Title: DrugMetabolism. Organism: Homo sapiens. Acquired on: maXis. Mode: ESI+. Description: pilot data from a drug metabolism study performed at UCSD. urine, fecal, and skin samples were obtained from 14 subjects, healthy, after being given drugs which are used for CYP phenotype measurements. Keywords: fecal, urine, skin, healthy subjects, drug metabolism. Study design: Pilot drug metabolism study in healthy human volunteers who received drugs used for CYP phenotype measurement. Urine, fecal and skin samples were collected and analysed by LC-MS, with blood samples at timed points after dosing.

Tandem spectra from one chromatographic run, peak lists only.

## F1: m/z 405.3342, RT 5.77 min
strong [>40%]: [405.333]
weak [<10%]: [389.348 386.331 385.325 366.886 363.308 362.190 358.163 341.242 335.984 191.142 151.143]

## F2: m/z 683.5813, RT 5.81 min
strong [>40%]: [353.284]
medium [10-40%]: [354.288]
weak [<10%]: [667.182 666.573 664.454 647.264 644.175 641.203 635.197 621.183 554.092 553.272 521.127 470.245 455.694 430.246 418.323 415.273 365.078 360.196 355.282 354.330 331.107 329.238 316.106 311.303 303.028 295.143 293.136 291.209 276.161]

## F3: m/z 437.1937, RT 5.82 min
strong [>40%]: [437.196]
medium [10-40%]: [435.217]
weak [<10%]: [435.305 400.332 400.209 396.976 396.046 376.291 305.262 303.117 280.153 218.129 209.074 205.110 193.079 179.108 167.100 135.074 99.924 90.975]

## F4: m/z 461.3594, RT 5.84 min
strong [>40%]: [461.361]
medium [10-40%]: [445.396 82.946]
weak [<10%]: [459.388 459.310 459.199 458.460 453.844 441.165 440.283 427.312 423.260 416.171 409.721 407.196 400.231 395.233 388.235 359.248 358.808 350.811 342.223 342.182 313.135 267.288 241.877 231.029 223.172 215.102 177.008 165.017 155.031 153.126 135.927 97.028 87.045]

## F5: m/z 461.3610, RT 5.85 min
strong [>40%]: [461.362]
medium [10-40%]: [459.358 383.160 295.110 266.050]
weak [<10%]: [459.322 443.386 440.309 423.250 419.286 417.415 401.263 400.232 395.234 391.308 379.230 363.209 345.122 343.010 301.108 300.815 283.239 283.063 282.980 273.223 262.075 255.109 223.056 174.956 151.938]

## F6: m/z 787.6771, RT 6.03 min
strong [>40%]: [184.072]
medium [10-40%]: [787.667 620.492 619.486]
weak [<10%]: [757.503 744.534 744.256 656.782 623.393 621.742 621.511 617.403 616.577 616.336 601.886 574.739 560.976 551.865 504.949 457.353 452.860 447.168 440.765 428.706 401.762 321.102 296.911 278.219 266.890 259.082 244.841 212.024 200.857 170.066 140.069 115.965]

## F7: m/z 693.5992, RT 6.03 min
strong [>40%]: [691.451 677.583 676.598 675.589 637.405 637.286 537.463 531.251 449.332 420.247 396.779 372.731 356.966 330.166 314.793 272.857 206.887 177.160]
medium [10-40%]: [691.238 690.518 675.532 661.522 655.418 653.396 647.428 644.439 639.501 559.515 553.156 461.302 401.139 334.046 296.977]

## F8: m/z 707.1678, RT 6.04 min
strong [>40%]: [707.171]
weak [<10%]: [705.484 705.336 703.712 690.143 644.010 621.411 603.890 570.825 547.428 491.371 480.865 457.043 447.123 432.089 427.753 405.161 403.010 372.101 361.997 361.764 359.057 359.035 357.063 356.071 352.817 348.064 343.214 293.155 283.832 283.044 281.045 279.911 267.008 266.866 151.148]

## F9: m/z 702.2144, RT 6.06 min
strong [>40%]: [371.102 355.070]
medium [10-40%]: [448.117 445.116 431.091 430.086 429.091 373.104 372.093 359.029 356.070 341.023 300.078 299.063 297.080 281.048 266.997 223.063 149.039]
weak [<10%]: [664.982 664.463 473.337 463.038 447.119 415.043 357.062 342.022 285.000 284.060 225.044 224.064 207.019 185.921 185.889 167.060 147.070]

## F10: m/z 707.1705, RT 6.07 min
strong [>40%]: [707.169]
weak [<10%]: [701.864 645.441 577.445 533.194 506.928 504.400 448.120 447.114 446.142 445.117 433.099 431.088 430.097 374.100 373.086 372.102 371.112 359.033 358.062 357.074 356.070 355.070 342.031 341.028 301.057 300.057 299.061 286.011 283.043 282.054 281.057 265.016 223.063 206.901 167.055]

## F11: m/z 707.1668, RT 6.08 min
strong [>40%]: [707.168]
weak [<10%]: [705.571 665.454 644.022 643.965 593.938 542.981 540.420 522.085 501.368 481.405 474.682 454.968 447.117 445.061 431.080 430.668 415.245 409.726 374.087 373.103 372.112 371.084 356.062 355.068 344.105 341.009 322.928 267.000 233.177 229.880 225.027 197.929 117.087 114.064 80.946]

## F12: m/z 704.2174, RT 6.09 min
strong [>40%]: [701.480 446.122 429.087 372.101 356.072 355.069 312.785 224.069 207.031 117.092]
medium [10-40%]: [702.540 701.376 644.013 641.431 604.964 560.518 543.927 537.788 528.714 525.396 445.117 433.067 431.083 430.089 371.094 359.033 326.960 318.838 317.005 297.898 285.004 256.998 227.040 192.975 167.061 133.978]

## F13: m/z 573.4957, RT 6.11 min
strong [>40%]: [573.497]
medium [10-40%]: [177.114]
weak [<10%]: [571.465 571.357 570.408 560.474 540.403 536.738 533.773 529.454 520.318 517.474 515.396 493.461 489.897 485.824 461.374 453.024 435.377 433.139 432.661 407.177 407.064 401.280 375.836 342.767 337.196 329.773 302.782 295.090 285.943 285.226 284.813 256.824 137.093 96.923]

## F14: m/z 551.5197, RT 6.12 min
strong [>40%]: [489.743 465.837 313.291 299.347 299.296 296.251 292.938 285.236 282.279 138.902 80.949]
medium [10-40%]: [549.655 549.420 549.186 528.115 511.378 509.049 505.731 489.472 485.295 472.014 471.441 469.993 469.281 468.974 320.063 316.021 296.334 283.282 250.226 247.247 223.035 195.174 184.890 162.905 161.135]

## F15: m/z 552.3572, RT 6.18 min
strong [>40%]: [550.632]
weak [<10%]: [529.333 516.802 515.327 511.331 299.351 282.286 213.983 198.857 190.965]

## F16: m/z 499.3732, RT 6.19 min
strong [>40%]: [499.373]
medium [10-40%]: [475.406 465.411 395.391 382.301 381.999 329.987 225.889 198.865 124.085 80.947]
weak [<10%]: [497.229 479.419 476.409 463.416 461.799 458.298 446.959 431.963 428.157 416.114 413.877 403.674 381.297 347.851 342.766 300.810 285.815 284.815 239.100 219.097 137.008 90.974 82.946]

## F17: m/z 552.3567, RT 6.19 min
strong [>40%]: [550.631]
medium [10-40%]: [298.346]
weak [<10%]: [550.830 550.533 549.303 531.488 529.334 512.327 511.345 485.718 485.110 437.286 437.177 410.272 383.236 373.241 365.143 325.967 297.128 296.261 295.274 285.097 282.272 281.297 269.299 265.223 224.029 222.937 161.132 157.001 123.082 115.965 80.946]

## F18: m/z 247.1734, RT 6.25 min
strong [>40%]: [124.084]
medium [10-40%]: [125.094]
weak [<10%]: [224.866 208.952 208.014 206.141 205.945 190.113 185.886 179.030 165.114 146.086]

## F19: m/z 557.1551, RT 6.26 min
strong [>40%]: [555.305 554.492 513.860 511.393 490.763 481.318 469.371 424.841 399.190 374.099 332.937 308.977 281.999 198.860 167.054 107.956 90.970 80.946]
medium [10-40%]: [555.429 539.406 538.700 499.245 498.307 497.017 491.163 418.726 369.987 313.000 277.005 247.975 240.858 203.031]

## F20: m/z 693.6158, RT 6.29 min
strong [>40%]: [693.615]
medium [10-40%]: [691.481 171.972 165.070]
weak [<10%]: [691.885 690.481 689.584 676.606 675.919 675.606 675.508 659.776 658.971 651.411 577.992 528.431 505.926 497.768 482.978 469.364 447.384 440.724 425.252 406.842 395.722 389.103 382.686 375.168 360.794 346.925 344.797 318.842 309.175 249.059 240.966 235.117]

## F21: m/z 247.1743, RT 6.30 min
strong [>40%]: [124.087]
medium [10-40%]: [125.087]
weak [<10%]: [206.141 187.992 124.065 80.945]

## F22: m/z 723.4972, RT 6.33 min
strong [>40%]: [685.436 663.453]
medium [10-40%]: [686.437 607.395 552.342 495.267]
weak [<10%]: [721.511 721.454 721.407 720.560 700.007 687.434 685.380 668.370 665.438 664.450 630.599 608.420 608.379 605.288 562.866 553.329 552.941 551.334 519.069 440.202 385.765 321.244 309.131 292.206 249.150 196.861 190.898 187.040 148.959 118.956]

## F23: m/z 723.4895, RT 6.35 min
strong [>40%]: [685.433]
medium [10-40%]: [686.439 664.452 663.457 607.392 551.327]
weak [<10%]: [665.471 495.265]

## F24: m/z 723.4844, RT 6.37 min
strong [>40%]: [685.436]
medium [10-40%]: [686.440 664.461 663.450 607.384 551.327 495.264]
weak [<10%]: [687.439 608.392 553.352 383.136]

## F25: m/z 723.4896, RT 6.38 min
strong [>40%]: [685.438]
medium [10-40%]: [686.439 664.456 663.455 607.385]
weak [<10%]: [685.342 665.461 608.398 551.328 496.267 495.259]

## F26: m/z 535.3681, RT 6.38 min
strong [>40%]: [535.373 282.276]
medium [10-40%]: [533.480 519.528 515.327 489.791 487.824 484.821 469.797 446.005 419.221 412.194 397.789 365.921 311.104 308.230 307.801 300.302 299.301 285.821 283.280 281.287 255.251 242.861 206.896 196.860 196.097 172.987 140.064 82.949 80.947]
weak [<10%]: [533.369 509.786 454.783 401.210 330.031]

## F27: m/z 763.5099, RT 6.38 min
strong [>40%]: [101.071]
medium [10-40%]: [760.511 706.299 694.794 663.476 647.786 536.399 535.379 510.806 467.219 378.143 308.865 283.842 233.177 102.075 98.078]
weak [<10%]: [761.338 760.638 728.321 722.401 678.500 647.560 638.879 607.434 605.348 595.309 595.215 594.122 591.391 588.537 529.701 475.703 463.366 429.767 416.893 258.931]

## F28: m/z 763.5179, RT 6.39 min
strong [>40%]: [101.071]
medium [10-40%]: [597.341 589.167 449.209 401.974 392.973 334.155 254.823 168.999]
weak [<10%]: [763.507 761.100 759.544 664.465 638.788 609.248 580.641 567.854 562.633 559.512 522.730 521.066 500.995 474.683 448.288 413.894 389.085 337.932 307.859 288.818 274.883 251.082 184.890 184.070 137.054 102.065 87.039]

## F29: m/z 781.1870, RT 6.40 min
strong [>40%]: [781.188]
medium [10-40%]: [373.097 372.105 355.070]
weak [<10%]: [779.510 779.263 776.600 655.096 610.023 551.331 523.152 448.149 446.125 437.095 432.698 430.090 416.028 389.734 371.101 357.084 357.060 356.739 344.009 299.062 297.083 281.044 268.010 267.131 224.059 223.065 169.050 139.072 124.086 117.070 116.106 82.945]

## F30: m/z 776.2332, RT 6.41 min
strong [>40%]: [372.102 371.097 355.071]
medium [10-40%]: [519.128 445.120 429.084 415.035 373.099 356.069 341.014 299.064 297.085 281.054 267.000 225.045 223.061 207.029 167.056 114.066]
weak [<10%]: [663.434 618.907 569.030 504.133 503.108 447.122 430.093 374.116 359.061 357.077 342.015 287.003 285.006 280.981 270.239 239.091 149.044]

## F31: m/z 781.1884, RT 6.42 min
strong [>40%]: [781.186]
medium [10-40%]: [372.100]
weak [<10%]: [744.231 743.175 678.354 610.962 536.961 505.125 504.127 447.115 446.122 445.116 433.084 430.086 429.106 405.104 392.115 380.911 373.099 371.104 360.033 359.055 358.067 357.066 356.067 355.069 301.051 299.062 297.084 282.052 281.052 267.998 225.040 224.035 223.066 115.087]

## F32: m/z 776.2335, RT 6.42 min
strong [>40%]: [445.118 429.086 372.101 371.098 355.069 299.060 297.083]
medium [10-40%]: [504.115 503.103 448.113 447.117 431.089 430.091 373.105 360.031 359.040 357.065 356.067 341.018 300.059 298.082 285.007 281.048 266.997 239.096 224.064 223.060 167.056]
weak [<10%]: [505.097 446.121 415.027 374.094 301.054 240.099 225.040 207.026]

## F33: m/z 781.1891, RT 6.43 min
strong [>40%]: [781.190]
weak [<10%]: [663.455 660.619 504.119 448.122 447.110 446.117 445.127 443.385 431.087 429.092 373.097 372.102 371.103 361.020 360.032 359.036 358.065 357.060 356.073 355.069 302.069 301.055 299.094 299.060 298.085 297.082 287.010 285.005 282.051 267.998 223.064 221.082 167.056 132.987 124.086]

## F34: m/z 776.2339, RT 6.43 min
strong [>40%]: [445.120 371.098 356.074 355.072 299.063]
medium [10-40%]: [776.239 503.115 447.114 446.119 431.083 430.082 429.089 389.119 373.100 372.097 371.035 360.021 341.015 297.075 285.015 282.054 281.044 248.988 225.045 223.071 207.027 107.970]
weak [<10%]: [506.705 505.099 442.806 381.304 342.018 267.003 226.037 224.065 146.814]

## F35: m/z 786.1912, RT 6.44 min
strong [>40%]: [784.185 783.182 782.188]
medium [10-40%]: [663.449 184.072]
weak [<10%]: [783.096 782.092 775.452 769.537 769.490 608.398 607.389 403.728 289.175 185.077]

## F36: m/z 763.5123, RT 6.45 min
strong [>40%]: [101.072]
medium [10-40%]: [102.072 100.114]
weak [<10%]: [763.511 761.531 760.601 749.647 743.922 736.273 713.657 708.158 705.578 694.641 683.602 653.159 620.866 607.341 583.344 576.611 564.488 556.848 555.676 481.232 454.965 447.125 426.949 394.798 363.282 304.933 266.773 251.193 242.850 206.895 196.093 165.166 159.095]

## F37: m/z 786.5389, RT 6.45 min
strong [>40%]: [784.185 783.191 184.071]
medium [10-40%]: [782.220 780.052 711.785 685.420 664.453 608.396 470.723 465.208 455.296 435.065 431.777 351.330 322.057 302.805 285.068 275.869 232.955 187.993 125.083 124.110 124.088]
weak [<10%]: [727.660 646.970 640.615 477.080 473.348 458.008 452.910 439.201 365.828 325.226 226.948 82.945]

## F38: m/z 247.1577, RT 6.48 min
strong [>40%]: [124.086]
medium [10-40%]: [206.140 125.091 80.946]
weak [<10%]: [189.107 165.110 165.084 163.966 149.090 147.871]

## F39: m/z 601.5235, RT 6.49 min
strong [>40%]: [601.526]
medium [10-40%]: [599.439 578.583 521.451 351.125 279.075 263.154 226.948 166.919 156.947 80.947]
weak [<10%]: [598.982 557.502 553.839 519.955 479.674 462.411 450.364 433.149 432.851 384.745 382.739 380.133 372.966 348.804 312.164 297.255 287.956 280.793 271.039 265.915 243.067 229.886 213.000 180.002 167.927]

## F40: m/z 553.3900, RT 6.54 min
strong [>40%]: [551.632 550.630]
medium [10-40%]: [553.383]
weak [<10%]: [548.335 520.529 501.997 422.813 414.277 399.244 386.983 335.205 318.217 313.172 283.259 272.968 262.108 253.042 208.079 199.031 184.887]
